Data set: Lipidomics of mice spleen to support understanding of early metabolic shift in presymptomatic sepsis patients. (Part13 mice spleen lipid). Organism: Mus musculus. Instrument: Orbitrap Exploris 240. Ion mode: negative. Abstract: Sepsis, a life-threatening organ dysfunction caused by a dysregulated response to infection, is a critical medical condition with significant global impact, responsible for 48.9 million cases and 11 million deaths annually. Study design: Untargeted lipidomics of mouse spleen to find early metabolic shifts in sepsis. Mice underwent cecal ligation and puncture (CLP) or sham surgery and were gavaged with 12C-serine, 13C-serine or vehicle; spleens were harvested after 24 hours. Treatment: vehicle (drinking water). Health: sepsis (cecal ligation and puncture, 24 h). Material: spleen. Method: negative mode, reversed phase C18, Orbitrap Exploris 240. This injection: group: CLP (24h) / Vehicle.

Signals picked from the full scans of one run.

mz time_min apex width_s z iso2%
304.958 0.73 3.2e5 4 - -
269.000 0.73 1.7e5 5 - -
212.882 0.73 1.7e5 2 - -
210.884 0.73 1.7e5 4 - -
400.860 0.73 1.4e5 5 - -
269.131 0.74 7.6e5 3 1 -
410.221 0.74 7.4e5 3 - -
488.238 0.74 5.1e5 3 - -
569.209 0.74 5.0e5 3 1 -
325.967 0.74 4.9e5 4 - -
267.002 0.74 3.8e5 5 - -
578.032 0.74 3.4e5 4 - -
267.096 0.74 2.9e5 3 - -
351.034 0.74 2.2e5 5 - -
317.037 0.74 1.8e5 3 - -
201.071 0.74 1.7e5 6 - -
277.144 0.74 1.6e5 3 - -
293.178 0.74 1.5e5 5 - -
203.065 0.74 1.5e5 6 - -
261.070 0.74 1.4e5 4 - -
542.056 0.74 1.2e5 4 - -
259.924 0.74 1.1e5 5 - -
661.250 0.75 8.5e5 3 1 -
381.987 0.75 7.1e5 5 1 -
421.226 0.75 5.9e5 3 - -
529.166 0.75 5.7e5 3 - -
824.425 0.75 5.5e5 3 - -
315.058 0.75 5.4e5 4 1 -
449.173 0.75 5.2e5 3 - -
373.045 0.75 4.6e5 3 1 -
339.200 0.75 4.5e5 4 - -
351.074 0.75 3.8e5 3 - -
434.872 0.75 3.4e5 25 - -
295.091 0.75 3.0e5 3 - -
548.091 0.75 2.7e5 3 - -
351.218 0.75 2.5e5 3 - -
412.218 0.75 2.5e5 3 - -
459.202 0.75 2.3e5 3 - -
395.005 0.75 2.3e5 3 - -
677.221 0.75 2.2e5 5 - -
277.184 0.75 2.1e5 5 - -
558.119 0.75 2.0e5 4 - -
353.233 0.75 1.8e5 4 - -
678.224 0.75 1.7e5 3 - -
397.003 0.75 1.7e5 3 - -
375.024 0.75 1.3e5 4 - -
353.031 0.75 1.2e5 3 - -
377.273 0.75 1.0e5 6 - -
203.087 0.76 7.3e5 7 - -
240.059 0.76 7.1e5 4 - -
226.007 0.76 6.5e5 4 - -
227.004 0.76 4.8e5 4 - -
241.056 0.76 4.2e5 5 - -
493.242 0.76 3.7e5 12 1 -
487.112 0.76 3.2e5 3 - -
384.950 0.76 3.0e5 4 - -
381.950 0.76 2.7e5 5 - -
404.150 0.76 2.5e5 4 - -
248.900 0.76 2.4e5 6 - -
382.949 0.76 2.3e5 4 - -
513.940 0.76 1.9e5 4 - -
309.173 0.76 1.6e5 3 - -
380.949 0.76 1.2e5 4 - -
398.943 0.76 1.1e5 6 - -
574.038 0.77 8.5e5 5 1 80
297.153 0.77 7.5e5 5 - -
530.043 0.77 5.9e5 5 - -
338.984 0.77 3.3e5 5 - -
378.951 0.77 2.3e5 4 - -
475.197 0.77 2.0e5 3 - -
427.989 0.77 1.3e5 5 - -
387.958 0.77 1.3e5 5 - -
429.050 0.77 1.2e5 5 - -
394.946 0.77 1.1e5 4 - -
523.028 0.77 1.1e5 5 - -
502.138 0.77 1.1e5 9 - -
378.858 0.77 1.0e5 8 - -
338.060 0.77 1.0e5 4 - -
321.982 0.78 8.3e5 6 1 16
431.026 0.78 7.5e5 3 1 22
405.011 0.78 6.7e5 5 1 16
261.114 0.78 5.3e5 3 - -
339.056 0.78 3.8e5 5 - -
449.951 0.78 3.5e5 4 - -
329.030 0.78 2.7e5 6 - -
459.980 0.78 2.7e5 3 - -
609.036 0.78 2.0e5 4 1 -
400.944 0.78 2.0e5 5 - -
476.011 0.78 1.9e5 5 - -
398.036 0.78 1.8e5 5 - -
456.991 0.78 1.6e5 4 - -
654.807 0.78 1.5e5 7 - -
670.251 0.78 1.4e5 5 - -
369.080 0.78 1.3e5 5 - -
418.894 0.78 1.2e5 8 - -
456.862 0.78 1.1e5 15 - -
700.804 0.78 1.0e5 14 - -
423.935 0.79 8.3e5 4 1 46
371.957 0.79 6.6e5 4 1 -
293.087 0.79 5.2e5 5 1 -
371.065 0.79 5.2e5 5 - -
327.034 0.79 4.9e5 5 - -
396.959 0.79 4.0e5 4 1 -
371.041 0.79 3.7e5 3 - -
328.955 0.79 2.9e5 5 - -
377.946 0.79 2.7e5 4 - -
365.090 0.79 2.2e5 5 - -
330.953 0.79 1.5e5 6 - -
353.049 0.79 1.4e5 5 - -
373.062 0.79 1.4e5 4 - -
400.972 0.79 1.3e5 6 - -
402.947 0.79 1.3e5 5 - -
632.817 0.79 1.2e5 9 - -
423.015 0.79 1.1e5 5 - -
451.949 0.79 1.1e5 6 - -
399.035 0.80 6.2e5 5 1 -
203.074 0.80 1.9e5 8 - -
386.930 0.80 1.9e5 5 - -
465.983 0.80 1.0e5 5 - -
367.918 0.81 3.7e5 6 - -
417.961 0.81 1.8e5 5 - -
361.929 0.81 1.5e5 5 - -
451.016 0.83 6.9e5 3 - -
429.987 0.83 5.8e5 4 - -
285.065 0.83 4.4e5 3 - -
283.067 0.83 3.5e5 3 - -
417.046 0.83 3.1e5 3 1 -
413.923 0.83 3.0e5 3 - -
391.963 0.83 2.8e5 4 - -
469.941 0.83 2.5e5 4 - -
459.912 0.83 2.4e5 4 - -
612.023 0.83 2.2e5 3 - -
469.021 0.83 2.1e5 3 - -
407.932 0.83 1.9e5 4 - -
453.014 0.83 1.6e5 2 - -
367.987 0.83 1.6e5 5 - -
682.054 0.83 1.5e5 3 1 -
401.898 0.84 6.1e5 4 1 45
399.901 0.84 5.5e5 4 1 -
487.993 0.84 4.9e5 6 1 24
415.086 0.84 4.7e5 4 1 -
603.991 0.84 4.6e5 3 1 92
401.993 0.84 2.7e5 3 - -
461.909 0.84 1.9e5 4 - -
434.010 0.84 1.9e5 3 - -
393.961 0.84 1.4e5 3 - -
333.118 0.84 1.3e5 5 - -
234.761 0.84 1.2e5 12 - -
477.964 0.85 5.6e5 6 1 47
530.086 0.85 4.2e5 3 - -
511.162 0.85 4.2e5 3 1 -
540.115 0.85 2.6e5 3 - -
532.084 0.85 2.3e5 3 - -
494.109 0.85 2.2e5 3 - -
461.037 0.85 1.9e5 6 - -
414.995 0.85 1.5e5 3 - -
325.996 0.86 5.0e5 4 - -
336.025 0.86 4.0e5 3 - -
327.993 0.86 3.7e5 3 - -
309.174 0.86 3.3e5 3 - -
346.054 0.86 1.8e5 4 - -
568.268 0.86 1.4e5 3 - -
279.197 0.87 1.5e5 3 - -
311.169 0.88 7.9e5 5 1 -
652.062 0.88 6.7e5 3 1 42
299.026 0.88 4.6e5 4 1 -
623.109 0.88 3.3e5 3 1 -
642.033 0.88 3.1e5 3 - -
644.031 0.88 2.4e5 3 - -
480.964 0.88 1.4e5 7 - -
232.764 0.88 1.2e5 21 - -
609.057 0.88 1.1e5 4 - -
441.937 0.89 7.3e5 3 1 14
445.976 0.89 6.3e5 4 1 -
451.966 0.89 6.1e5 3 1 -
470.978 0.89 5.9e5 3 1 18
606.057 0.89 5.2e5 3 1 33
497.954 0.89 5.2e5 4 1 51
313.078 0.89 4.5e5 3 - -
473.054 0.89 4.1e5 3 1 -
456.005 0.89 3.9e5 3 - -
507.983 0.89 3.8e5 3 1 29
460.950 0.89 3.4e5 4 1 64
396.001 0.89 2.8e5 3 1 -
479.029 0.89 2.7e5 4 - -
421.227 0.89 2.7e5 4 1 -
401.052 0.89 2.4e5 4 - -
445.059 0.89 2.4e5 3 1 -
697.127 0.89 2.3e5 3 - -
497.034 0.89 2.3e5 4 - -
525.988 0.89 2.2e5 8 1 -
716.052 0.89 2.2e5 3 - -
651.123 0.89 1.9e5 5 - -
433.043 0.89 1.7e5 3 - -
472.055 0.89 1.6e5 3 - -
515.960 0.89 1.3e5 3 - -
321.904 0.89 1.3e5 88 - -
402.975 0.89 1.2e5 10 - -
544.268 0.89 1.1e5 3 - -
491.979 0.89 1.1e5 5 - -
489.014 0.90 3.4e5 3 - -
353.200 0.90 1.8e5 3 - -
403.048 0.90 1.6e5 3 - -
535.019 0.90 1.1e5 4 - -
666.059 0.92 5.4e5 4 1 40
427.922 0.92 2.6e5 3 - -
210.012 0.92 2.0e5 3 - -
431.961 0.92 1.8e5 3 - -
592.041 0.92 1.6e5 2 - -
211.010 0.92 1.6e5 3 - -
456.963 0.92 1.5e5 4 - -
387.037 0.92 1.4e5 3 - -
446.934 0.92 1.2e5 4 - -
483.939 0.93 1.5e5 3 - -
397.226 0.93 1.0e5 3 - -
207.837 0.96 2.7e5 11 - -
473.073 0.96 1.9e5 4 1 -
293.179 0.97 3.1e5 3 1 -
205.840 0.97 2.6e5 13 - -
682.074 0.97 2.6e5 3 - -
224.027 0.97 2.6e5 5 1 -
325.184 0.98 7.0e5 7 1 -
501.099 1.00 4.7e5 5 1 14
551.983 1.00 1.8e5 7 - -
680.318 1.00 1.0e5 2 - -
537.077 1.01 1.1e5 4 - -
313.078 1.02 7.4e5 5 1 14
507.975 1.02 5.2e5 3 1 52
538.315 1.02 2.6e5 7 1 -
533.059 1.02 2.3e5 5 - -
474.998 1.02 2.1e5 4 1 -
499.943 1.02 2.1e5 3 1 -
493.923 1.02 1.3e5 3 1 42
359.083 1.02 1.2e5 5 - -
518.003 1.03 3.2e5 3 1 21
562.012 1.03 1.7e5 5 1 -
221.025 1.04 3.7e5 30 - -
295.228 1.04 1.7e5 5 - -
475.053 1.04 1.3e5 5 - -
254.957 1.04 1.2e5 9 - -
502.137 1.04 1.1e5 26 - -
592.265 1.04 1.1e5 3 - -
533.997 1.05 4.2e5 3 1 -
517.935 1.05 3.1e5 3 - -
343.228 1.05 3.0e5 4 1 -
718.288 1.05 2.2e5 5 1 -
656.318 1.05 2.1e5 4 - -
427.050 1.05 2.1e5 4 - -
786.276 1.05 1.2e5 3 - -
425.053 1.07 3.8e5 3 - -
477.050 1.07 1.3e5 4 - -
519.995 1.08 6.2e5 4 1 -
582.002 1.08 5.7e5 4 1 34
864.089 1.08 5.5e5 3 1 -
547.073 1.08 5.1e5 4 1 -
203.087 1.08 4.9e5 5 - -
544.997 1.08 4.6e5 5 1 -
553.048 1.08 4.3e5 4 1 -
845.165 1.08 4.0e5 3 - -
846.166 1.08 3.5e5 3 1 -
477.068 1.08 3.2e5 4 - -
867.084 1.08 2.3e5 3 - -
203.074 1.08 2.0e5 5 - -
546.074 1.08 1.9e5 3 - -
549.010 1.08 1.6e5 5 - -
614.020 1.08 1.4e5 3 1 -
589.978 1.08 1.4e5 5 - -
762.275 1.08 1.2e5 3 - -
538.980 1.08 1.0e5 3 - -
510.970 1.08 1.0e5 7 - -
732.226 1.08 1.0e5 3 - -
515.958 1.09 8.0e5 4 1 -
571.973 1.09 7.9e5 4 1 59
517.969 1.09 6.1e5 3 1 22
814.060 1.09 4.9e5 3 1 61
530.023 1.09 4.0e5 4 1 -
497.910 1.09 3.7e5 5 1 96
475.071 1.09 3.1e5 4 - -
534.969 1.09 3.0e5 5 1 -
614.345 1.09 2.8e5 3 1 -
600.007 1.09 2.4e5 4 1 -
470.020 1.09 2.2e5 3 - -
630.235 1.09 2.1e5 3 - -
519.078 1.09 1.9e5 4 1 -
571.053 1.09 1.8e5 5 - -
632.318 1.09 1.8e5 5 - -
694.288 1.09 1.6e5 4 - -
565.998 1.09 1.6e5 4 - -
624.048 1.09 1.4e5 3 - -
504.309 1.09 1.3e5 3 - -
201.071 1.09 1.2e5 5 - -
595.095 1.09 1.1e5 3 - -
547.939 1.09 1.1e5 3 - -
337.205 1.10 1.8e5 3 - -
339.200 1.11 3.8e5 7 1 -
398.072 1.11 1.1e5 4 - -
435.197 1.12 1.3e5 3 - -
476.278 1.13 4.4e5 3 1 -
526.294 1.14 3.4e5 3 1 -
533.058 1.14 2.1e5 8 1 26
658.231 1.14 1.2e5 3 1 -
596.260 1.14 1.0e5 3 - -
209.834 1.15 1.0e5 17 - -
239.949 1.15 1.0e5 18 - -
219.845 1.16 5.9e5 20 - -
255.822 1.17 1.5e5 19 - -
609.038 1.17 1.2e5 3 1 40
205.840 1.18 2.8e5 14 - -
590.346 1.18 2.4e5 5 1 -
229.921 1.18 1.0e5 18 - -
554.289 1.20 2.2e5 4 1 -
221.842 1.24 4.1e5 20 - -
549.054 1.24 3.2e5 4 1 26
526.294 1.24 1.1e5 3 1 -
607.077 1.24 1.1e5 5 1 32
567.981 1.25 1.4e5 4 1 44
497.946 1.26 8.4e5 4 1 86
518.004 1.26 8.2e5 4 1 25
283.031 1.26 5.0e5 4 - -
557.955 1.26 1.5e5 4 1 64
505.980 1.26 1.4e5 5 1 -
284.031 1.26 1.2e5 3 - -
461.056 1.26 1.0e5 3 - -
501.941 1.27 2.3e5 3 1 11
530.981 1.27 1.4e5 3 1 23
371.066 1.27 1.2e5 5 1 -
207.837 1.28 3.1e5 18 - -
261.892 1.28 1.1e5 29 - -
489.278 1.28 1.0e5 3 - -
616.362 1.31 3.7e5 4 1 -
489.259 1.33 2.7e5 3 1 -
347.259 1.33 1.5e5 5 - -
534.968 1.33 1.1e5 5 - -
512.962 1.34 3.5e5 6 - -
513.959 1.35 8.3e5 6 1 34
426.031 1.35 6.4e5 4 1 69
436.059 1.35 6.4e5 3 1 35
563.069 1.35 6.0e5 3 1 29
587.960 1.35 5.5e5 3 1 72
562.012 1.35 5.4e5 3 1 31
579.063 1.35 4.6e5 3 1 24
608.317 1.35 3.6e5 4 1 -
581.996 1.35 3.3e5 4 1 -
499.072 1.35 3.2e5 3 1 57
571.971 1.35 2.6e5 5 1 60
463.095 1.35 2.4e5 3 - -
597.988 1.35 2.0e5 4 1 -
480.309 1.35 1.9e5 5 1 -
207.976 1.35 1.7e5 31 - -
742.182 1.35 1.7e5 3 1 -
738.276 1.35 1.6e5 6 1 -
592.022 1.35 1.6e5 3 1 -
204.974 1.35 1.6e5 22 - -
346.018 1.35 1.5e5 26 - -
229.874 1.35 1.5e5 66 - -
446.088 1.35 1.5e5 3 - -
507.061 1.35 1.5e5 5 - -
591.954 1.35 1.3e5 3 3 -
430.025 1.35 1.3e5 3 - -
828.113 1.35 1.1e5 4 1 54
509.100 1.35 1.1e5 3 - -
670.288 1.36 3.1e5 4 1 -
298.047 1.36 3.1e5 6 - -
299.044 1.36 1.9e5 7 - -
530.024 1.36 1.2e5 4 1 -
528.309 1.37 5.2e5 3 1 28
299.002 1.37 2.6e5 33 1 -
475.071 1.37 1.0e5 5 - -
341.049 1.38 3.2e5 19 - -
549.016 1.38 2.1e5 4 1 -
544.997 1.38 1.7e5 6 - -
567.941 1.38 1.1e5 3 - -
592.987 1.38 1.1e5 3 - -
563.033 1.39 8.6e5 3 1 29
581.958 1.39 4.7e5 3 1 61
493.133 1.39 2.0e5 3 - -
571.929 1.39 1.7e5 3 - -
573.927 1.39 1.6e5 3 - -
902.131 1.40 2.2e5 3 - -
225.008 1.40 1.5e5 5 - -
609.987 1.41 3.0e5 6 - -
640.017 1.41 2.1e5 5 - -
447.064 1.41 2.0e5 5 1 -
641.377 1.41 1.9e5 4 - -
703.348 1.41 1.7e5 4 - -
626.952 1.41 1.7e5 5 - -
572.384 1.41 1.6e5 5 - -
650.045 1.41 1.4e5 4 - -
634.999 1.41 1.1e5 5 - -
594.014 1.43 7.5e5 5 1 -
621.092 1.43 7.3e5 5 1 22
627.067 1.43 7.2e5 5 1 31
656.020 1.43 6.7e5 5 1 39
224.027 1.43 6.2e5 3 - -
497.093 1.43 5.1e5 4 1 46
203.087 1.43 4.8e5 5 - -
619.016 1.43 4.6e5 5 - -
240.058 1.43 4.2e5 3 - -
225.025 1.43 3.8e5 3 - -
593.097 1.43 3.4e5 5 1 48
